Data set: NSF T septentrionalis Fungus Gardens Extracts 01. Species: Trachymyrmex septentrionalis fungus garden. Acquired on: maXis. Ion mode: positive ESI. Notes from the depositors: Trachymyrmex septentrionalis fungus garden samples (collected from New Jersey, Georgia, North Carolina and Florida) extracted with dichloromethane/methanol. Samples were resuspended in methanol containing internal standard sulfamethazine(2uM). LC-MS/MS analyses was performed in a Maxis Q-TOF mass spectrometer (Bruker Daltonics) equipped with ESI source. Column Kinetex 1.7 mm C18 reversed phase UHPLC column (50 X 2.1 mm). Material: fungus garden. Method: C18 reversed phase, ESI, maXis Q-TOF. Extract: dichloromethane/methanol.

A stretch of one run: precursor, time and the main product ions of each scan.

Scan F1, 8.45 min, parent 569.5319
**top (over 70%)** 569.530
**mid (10 to 30%)** 281.136, 331.213, 271.199, 313.204, 317.244
**low (up to 10%)** 247.246, 173.142, 551.516, 507.355, 183.082, 321.203, 216.134, 277.146, 408.278, 214.171, 239.169, 333.245

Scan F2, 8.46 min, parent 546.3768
**top (over 70%)** 546.376
**high (30 to 70%)** 434.249
**mid (10 to 30%)** 217.119
**low (up to 10%)** 278.291, 179.065, 416.229, 181.067, 235.126, 190.125, 193.027, 447.335, 285.179, 267.208, 276.154, 527.390, 338.213, 415.330, 305.141

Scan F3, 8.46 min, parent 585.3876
**top (over 70%)** 421.257
**high (30 to 70%)** 281.135
**mid (10 to 30%)** 422.260, 569.530, 317.185, 528.328
**low (up to 10%)** 237.105, 522.386, 235.130, 217.122, 474.271, 325.218, 570.537, 423.257, 553.397, 302.209, 391.207, 275.122

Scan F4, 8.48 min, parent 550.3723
**top (over 70%)** 276.160, 258.150
**high (30 to 70%)** 217.123, 550.377
**mid (10 to 30%)** 337.174, 364.170, 234.151, 189.130, 215.137, 218.128, 352.743, 235.134, 259.154, 435.278, 548.322, 378.220, 509.344, 215.110

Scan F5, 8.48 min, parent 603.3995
**top (over 70%)** 543.378
**high (30 to 70%)** 521.390
**mid (10 to 30%)** 191.180, 223.145, 405.299, 439.355, 437.332, 203.178, 506.362, 544.377, 193.127, 601.377, 221.076, 445.226, 355.210, 175.073, 275.125, 541.267

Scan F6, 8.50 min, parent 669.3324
**top (over 70%)** 613.271, 369.184
**high (30 to 70%)** 557.204, 614.278, 669.336, 370.187
**mid (10 to 30%)** 313.116, 501.142, 227.048, 181.026
**low (up to 10%)** 245.097, 343.201, 301.159, 213.165, 428.258, 366.292, 422.242, 558.221

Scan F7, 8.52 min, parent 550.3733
**top (over 70%)** 276.164
**high (30 to 70%)** 355.069, 336.185, 304.147, 322.164, 217.123, 258.149, 299.066
**mid (10 to 30%)** 235.132, 277.162, 379.232, 434.300, 218.159, 406.057, 225.044, 306.150, 489.309, 232.134

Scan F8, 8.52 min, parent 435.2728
**top (over 70%)** 435.272
**high (30 to 70%)** 323.152
**mid (10 to 30%)** 328.309, 236.134, 188.103, 433.419, 193.120, 205.205, 233.996, 180.010, 285.192, 241.188, 389.317, 283.089, 217.121, 290.182, 233.001
**low (up to 10%)** 251.179

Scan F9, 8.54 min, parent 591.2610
**top (over 70%)** 591.260
**high (30 to 70%)** 531.237
**mid (10 to 30%)** 533.254, 532.242
**low (up to 10%)** 588.451, 534.265, 589.462, 355.230, 334.207, 267.214, 492.250, 417.202, 516.250, 438.273, 323.132, 309.204, 229.051, 199.150

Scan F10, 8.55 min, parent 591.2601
**top (over 70%)** 591.259
**mid (10 to 30%)** 531.242, 533.256
**low (up to 10%)** 532.253, 263.126, 589.443, 205.133, 190.121, 331.310, 326.218, 531.331, 539.348, 237.222, 323.166, 234.073, 562.219, 368.169, 563.260

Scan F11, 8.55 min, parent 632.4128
**top (over 70%)** 632.410
**high (30 to 70%)** 572.389, 520.287, 460.273
**mid (10 to 30%)** 573.390, 195.030, 630.408
**low (up to 10%)** 629.428, 629.412, 335.213, 255.212, 520.400, 348.142, 318.166, 350.224, 537.246, 629.372, 521.288

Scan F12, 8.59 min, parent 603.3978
**top (over 70%)** 603.396
**mid (10 to 30%)** 491.270, 543.378, 325.205, 357.239, 540.385, 409.278, 361.213
**low (up to 10%)** 339.215, 492.271, 601.459, 211.134, 321.223, 358.225, 334.120, 600.402, 342.237, 221.084

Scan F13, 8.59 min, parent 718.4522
**top (over 70%)** 718.448
**mid (10 to 30%)** 658.426, 575.506, 716.430, 715.446, 546.300, 547.312, 239.247
**low (up to 10%)** 577.523, 660.437, 715.512, 659.438, 606.321, 168.102, 576.506, 716.148, 184.072, 589.357

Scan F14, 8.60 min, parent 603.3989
**top (over 70%)** 603.398
**mid (10 to 30%)** 491.276, 543.383, 242.098, 409.266, 544.382
**low (up to 10%)** 390.180, 257.072, 363.267, 545.370, 412.141, 354.227, 522.393, 313.170, 521.422, 467.365, 238.167, 187.113

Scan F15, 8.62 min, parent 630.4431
**top (over 70%)** 308.151, 572.393
**high (30 to 70%)** 389.254, 627.438, 621.419, 331.206, 505.337, 563.374, 463.302, 593.261
**mid (10 to 30%)** 487.325, 628.426, 447.291, 267.081, 241.106, 251.185, 354.991, 198.092

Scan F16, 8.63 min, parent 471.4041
**top (over 70%)** 362.187
**high (30 to 70%)** 306.123
**mid (10 to 30%)** 237.218, 417.375, 250.068, 219.210, 223.197, 468.394, 182.163, 320.301, 291.232, 422.849, 469.299, 195.211, 287.272, 195.177
**low (up to 10%)** 380.285, 203.151

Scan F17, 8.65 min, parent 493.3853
**top (over 70%)** 493.389
**mid (10 to 30%)** 283.268, 201.113, 292.191, 355.232, 226.130, 414.366, 275.262, 418.238, 432.347, 245.151, 307.106, 364.181, 380.236, 434.340
**low (up to 10%)** 490.261, 490.353, 462.303

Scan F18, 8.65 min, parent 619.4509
**top (over 70%)** 617.410
**mid (10 to 30%)** 267.169, 447.271, 347.222, 345.179, 199.151, 513.220, 215.180, 538.402, 246.142, 322.084, 427.353, 298.104, 362.943, 418.287, 435.384, 549.269, 331.189

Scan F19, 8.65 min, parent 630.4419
**top (over 70%)** 447.288, 389.251
**high (30 to 70%)** 505.327, 308.149, 563.376, 448.301, 572.415, 280.154, 572.389
**mid (10 to 30%)** 621.416, 628.457, 231.149, 223.148, 564.395, 290.132, 350.212, 223.175, 503.316

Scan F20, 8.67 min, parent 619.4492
**top (over 70%)** 561.234
**high (30 to 70%)** 617.459, 297.183, 252.123, 235.176, 601.484, 308.225, 351.221, 617.403, 209.154, 221.124, 175.062, 271.256, 332.710, 434.173, 336.207, 423.287, 348.292

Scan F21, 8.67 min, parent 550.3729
**top (over 70%)** 276.158, 322.166
**high (30 to 70%)** 550.368, 547.373, 378.229, 438.250, 235.130, 323.175
**mid (10 to 30%)** 379.232, 304.153, 191.177, 360.216, 502.398, 522.123, 222.112, 199.110, 278.170, 173.126

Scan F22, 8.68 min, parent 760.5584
**top (over 70%)** 184.073
**high (30 to 70%)** 290.249
**mid (10 to 30%)** 274.254, 272.260, 275.234, 450.352, 292.239, 273.221, 546.488, 257.226, 575.506, 262.259, 274.224
**low (up to 10%)** 758.562, 436.341, 291.229, 350.301, 411.324

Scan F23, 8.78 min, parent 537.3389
**top (over 70%)** 537.340
**high (30 to 70%)** 213.076, 477.321, 425.216, 535.328
**mid (10 to 30%)** 293.180, 309.134, 423.199, 269.139, 215.111, 421.255, 535.402, 206.022, 177.089, 414.294, 475.295, 225.125
**low (up to 10%)** 214.078

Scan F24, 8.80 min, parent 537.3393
**top (over 70%)** 537.337
**high (30 to 70%)** 477.317
**mid (10 to 30%)** 213.077, 478.329, 475.312, 425.206, 423.201, 211.055, 535.318
**low (up to 10%)** 229.070, 299.929, 269.153, 193.051, 535.359, 535.398, 307.108, 198.078, 424.281

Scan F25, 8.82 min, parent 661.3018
**top (over 70%)** 515.244, 575.264
**high (30 to 70%)** 473.229, 661.300, 576.268, 487.246, 323.126
**mid (10 to 30%)** 459.219, 474.241, 659.281, 601.287, 389.247, 516.244, 219.067, 547.268, 563.372, 324.132, 447.288

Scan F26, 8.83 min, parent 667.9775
**top (over 70%)** 389.250, 665.421, 227.124
**high (30 to 70%)** 666.436, 397.220, 563.373, 449.297, 483.374, 505.332, 414.244, 313.202, 448.308, 176.162, 267.208, 525.351, 634.474, 423.260, 484.355

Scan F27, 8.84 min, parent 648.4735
**top (over 70%)** 646.427
**high (30 to 70%)** 645.453, 568.416
**mid (10 to 30%)** 569.430, 279.228, 330.208, 629.492, 590.401, 293.307, 229.145, 251.182, 479.269, 646.508, 407.321, 367.225, 459.363, 390.325, 450.449

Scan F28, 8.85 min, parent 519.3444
**top (over 70%)** 519.344, 459.323
**high (30 to 70%)** 460.325
**low (up to 10%)** 517.353, 208.065

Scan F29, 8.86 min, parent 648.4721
**top (over 70%)** 568.419, 646.426, 590.399
**high (30 to 70%)** 456.294, 569.425, 591.392, 309.229, 237.083
**mid (10 to 30%)** 630.426, 478.271, 532.368, 645.531, 309.280, 645.451, 193.174, 295.196, 320.217, 473.348

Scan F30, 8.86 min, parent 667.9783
**top (over 70%)** 665.297
**high (30 to 70%)** 666.300, 665.426
**mid (10 to 30%)** 389.251, 447.295, 563.385, 665.472, 606.423, 505.355, 650.609, 177.117, 621.413, 622.421, 648.479, 313.200, 621.843, 267.125, 505.246

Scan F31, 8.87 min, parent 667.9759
**top (over 70%)** 665.296
**high (30 to 70%)** 666.313, 389.247, 665.499, 233.175, 665.414
**mid (10 to 30%)** 447.296, 505.339, 621.408, 186.124, 666.405, 425.319, 550.384, 651.438, 243.209, 619.409, 225.145, 664.470

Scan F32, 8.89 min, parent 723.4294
**top (over 70%)** 723.429
**high (30 to 70%)** 237.109, 297.133, 721.409, 663.404
**mid (10 to 30%)** 721.453, 360.189, 721.516, 184.074, 255.120, 187.151, 720.459, 295.138, 481.936, 465.319, 270.137, 337.283, 719.443

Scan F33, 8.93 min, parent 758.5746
**top (over 70%)** 184.073
**high (30 to 70%)** 286.273, 275.238, 292.261
**mid (10 to 30%)** 560.502, 274.253, 257.226, 337.162, 310.272, 578.514, 293.263, 268.265, 575.502, 280.263, 287.281
**low (up to 10%)** 300.290, 247.239, 543.489

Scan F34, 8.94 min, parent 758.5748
**top (over 70%)** 184.073
**high (30 to 70%)** 286.273
**mid (10 to 30%)** 275.240, 560.499, 292.262, 257.227, 274.256
**low (up to 10%)** 542.492, 561.507, 287.278, 268.266, 578.511, 293.264, 280.258, 575.503, 543.494, 310.276, 337.160

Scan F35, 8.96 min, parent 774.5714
**top (over 70%)** 286.272, 290.248, 308.260
**high (30 to 70%)** 257.226, 274.252, 278.249, 292.235, 292.263, 450.354, 275.246, 184.073, 576.501, 291.229, 273.217, 560.517, 317.162, 771.548
**mid (10 to 30%)** 287.274

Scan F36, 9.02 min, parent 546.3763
**top (over 70%)** 546.377
**high (30 to 70%)** 434.251
**mid (10 to 30%)** 432.234, 544.359
**low (up to 10%)** 435.250, 489.320, 433.232, 437.215, 265.141, 183.066, 377.190, 543.421, 490.314, 191.067, 185.080, 544.411, 267.121, 314.185

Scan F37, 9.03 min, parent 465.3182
**top (over 70%)** 465.314
**high (30 to 70%)** 353.194
**mid (10 to 30%)** 241.065, 463.304
**low (up to 10%)** 351.173, 225.048, 363.218, 354.197, 296.205, 292.170, 231.072, 357.018, 246.109, 405.291, 223.049, 239.174, 435.375, 360.169

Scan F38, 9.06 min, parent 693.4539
**top (over 70%)** 693.454
**mid (10 to 30%)** 505.348
**low (up to 10%)** 691.504, 437.220, 691.456, 506.354, 211.095, 690.490, 507.357, 483.364, 631.455, 285.184, 690.397, 217.063, 268.094, 617.418, 225.070, 244.226

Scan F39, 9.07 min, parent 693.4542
**top (over 70%)** 693.454
**mid (10 to 30%)** 505.350
**low (up to 10%)** 691.525, 691.457, 437.207, 563.372, 506.353, 621.401, 631.410, 546.372, 578.519, 334.159, 227.123, 337.093, 337.296, 679.521, 225.075, 447.293

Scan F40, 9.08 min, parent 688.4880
**top (over 70%)** 227.128, 415.229, 447.286, 685.505
**high (30 to 70%)** 313.204, 389.247, 685.454, 505.330, 483.359, 621.423, 331.206, 505.372, 367.268, 631.409, 228.141, 563.377, 575.514, 365.169

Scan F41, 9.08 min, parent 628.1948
**top (over 70%)** 355.070
**high (30 to 70%)** 299.059, 285.010, 266.138, 356.069
**mid (10 to 30%)** 463.305, 248.128, 359.028, 225.047, 341.016, 357.067, 223.062, 266.998, 227.022, 281.053, 287.002, 293.171, 268.979

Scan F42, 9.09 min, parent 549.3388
**top (over 70%)** 549.339, 376.183, 547.378
**high (30 to 70%)** 489.320, 377.196, 183.065, 317.170, 490.329, 546.380
**mid (10 to 30%)** 248.132, 437.213, 489.369, 185.070, 318.172, 240.129, 239.101, 491.362, 530.352

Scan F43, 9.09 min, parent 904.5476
**top (over 70%)** 904.539
**mid (10 to 30%)** 575.263, 607.255, 418.217, 305.981
**low (up to 10%)** 608.266, 661.297, 662.312, 576.266, 844.525, 436.225, 547.270, 902.624, 901.523, 901.563, 326.270, 281.161, 625.251

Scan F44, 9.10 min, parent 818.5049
**top (over 70%)** 818.501
**mid (10 to 30%)** 184.074, 758.486, 759.482
**low (up to 10%)** 332.183, 411.215, 816.493, 760.483, 646.348, 350.194, 757.502, 358.191, 273.113, 393.215, 431.105, 718.453, 783.569, 815.531

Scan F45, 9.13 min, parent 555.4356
**top (over 70%)** 236.128
**mid (10 to 30%)** 237.132, 208.133, 181.122
**low (up to 10%)** 446.250, 234.109, 254.136

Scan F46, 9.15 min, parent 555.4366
**top (over 70%)** 236.127
**mid (10 to 30%)** 208.133, 181.122, 237.130
**low (up to 10%)** 182.124, 446.247, 553.403, 555.432, 254.136, 252.123, 238.136, 234.113

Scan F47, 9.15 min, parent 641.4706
**top (over 70%)** 477.319, 280.156
**high (30 to 70%)** 234.150
**mid (10 to 30%)** 262.143, 260.124, 278.140, 232.138, 478.322, 639.416, 207.137
**low (up to 10%)** 178.136, 263.150, 223.092, 307.156, 584.391, 363.258, 579.410, 340.195

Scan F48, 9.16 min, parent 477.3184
**top (over 70%)** 477.324
**high (30 to 70%)** 365.194
**mid (10 to 30%)** 196.061, 253.068, 221.151, 442.390, 366.297, 367.196, 196.038, 461.330, 233.224, 404.136
**low (up to 10%)** 419.313, 337.281, 190.121, 365.249, 209.006, 293.226

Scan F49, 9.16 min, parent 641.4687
**top (over 70%)** 477.322, 639.435
**high (30 to 70%)** 280.155, 584.391, 260.127, 278.140, 532.281, 478.325, 262.144, 281.139
**mid (10 to 30%)** 234.149, 207.135, 296.155, 579.404, 223.093, 410.266, 224.100, 339.163

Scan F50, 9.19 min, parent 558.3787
**top (over 70%)** 446.251, 558.377, 500.370
**high (30 to 70%)** 197.082, 236.128, 334.124, 388.243, 448.267, 254.140, 501.377
**mid (10 to 30%)** 255.142, 449.272, 208.131, 218.120, 402.264, 305.172, 498.364, 191.129

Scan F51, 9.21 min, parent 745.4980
**top (over 70%)** 685.478, 745.506
**high (30 to 70%)** 686.482, 184.078, 664.492
**mid (10 to 30%)** 603.535, 687.480, 663.495, 743.508, 552.380, 278.158, 573.351, 604.547, 605.533, 219.054, 551.350, 254.117, 337.179

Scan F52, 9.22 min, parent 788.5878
**top (over 70%)** 300.289, 290.247
**high (30 to 70%)** 308.257, 274.252, 275.234, 184.073, 574.517, 273.223, 274.228
**mid (10 to 30%)** 257.228, 261.222, 292.241, 464.373, 420.347, 590.519, 282.277, 556.508, 532.505

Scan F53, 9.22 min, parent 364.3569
**top (over 70%)** 364.354
**high (30 to 70%)** 282.279, 284.291
**mid (10 to 30%)** 302.280, 266.245, 265.249, 247.248, 195.176, 241.272, 208.207, 264.266, 320.132, 198.185, 259.080
**low (up to 10%)** 238.225, 294.279, 330.290, 283.298

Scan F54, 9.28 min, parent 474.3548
**top (over 70%)** 474.353
**high (30 to 70%)** 362.230
**mid (10 to 30%)** 363.236
**low (up to 10%)** 414.262, 197.083, 216.098, 187.082, 169.087, 360.215, 248.083, 421.207, 226.970, 415.306, 454.396, 232.089, 364.234, 235.214, 250.108

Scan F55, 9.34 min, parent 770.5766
**top (over 70%)** 290.247
**high (30 to 70%)** 420.344, 184.073, 300.295, 278.252
**mid (10 to 30%)** 590.524, 572.503, 259.243, 576.525, 243.210, 273.219, 405.196, 438.355, 295.280, 282.144, 770.579, 574.525, 275.241

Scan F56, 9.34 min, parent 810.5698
**top (over 70%)** 666.414
**high (30 to 70%)** 667.424
**mid (10 to 30%)** 810.574, 792.552
**low (up to 10%)** 793.568, 640.413, 384.168, 668.415, 348.288, 779.535, 778.553, 283.210

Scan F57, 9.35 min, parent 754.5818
**top (over 70%)** 274.253, 275.236
**high (30 to 70%)** 184.075, 257.228, 556.508, 751.456, 292.261
**mid (10 to 30%)** 273.221, 463.278, 576.518, 574.512, 445.266, 227.123, 752.466, 751.510, 413.263, 691.447, 289.141

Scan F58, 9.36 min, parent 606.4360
**top (over 70%)** 322.164, 276.160, 606.429, 336.180
**high (30 to 70%)** 434.289, 258.149
**mid (10 to 30%)** 364.174, 217.126, 235.133, 560.457, 559.455, 494.313, 382.196, 435.282, 477.372, 189.137, 277.161, 269.130

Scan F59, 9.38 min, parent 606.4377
**top (over 70%)** 336.179, 276.157, 606.436, 434.289
**high (30 to 70%)** 258.149, 322.165, 559.451, 494.315, 217.120, 364.174
**mid (10 to 30%)** 277.165, 382.185, 235.132, 201.166, 304.156, 234.153, 295.159, 552.367

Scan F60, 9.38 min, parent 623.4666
**top (over 70%)** 257.226, 303.236
**high (30 to 70%)** 559.446, 275.239, 264.121, 510.308, 285.224
**mid (10 to 30%)** 201.163, 304.236, 398.177, 199.150, 477.368, 605.455, 335.202, 258.232, 411.330, 259.241, 282.134
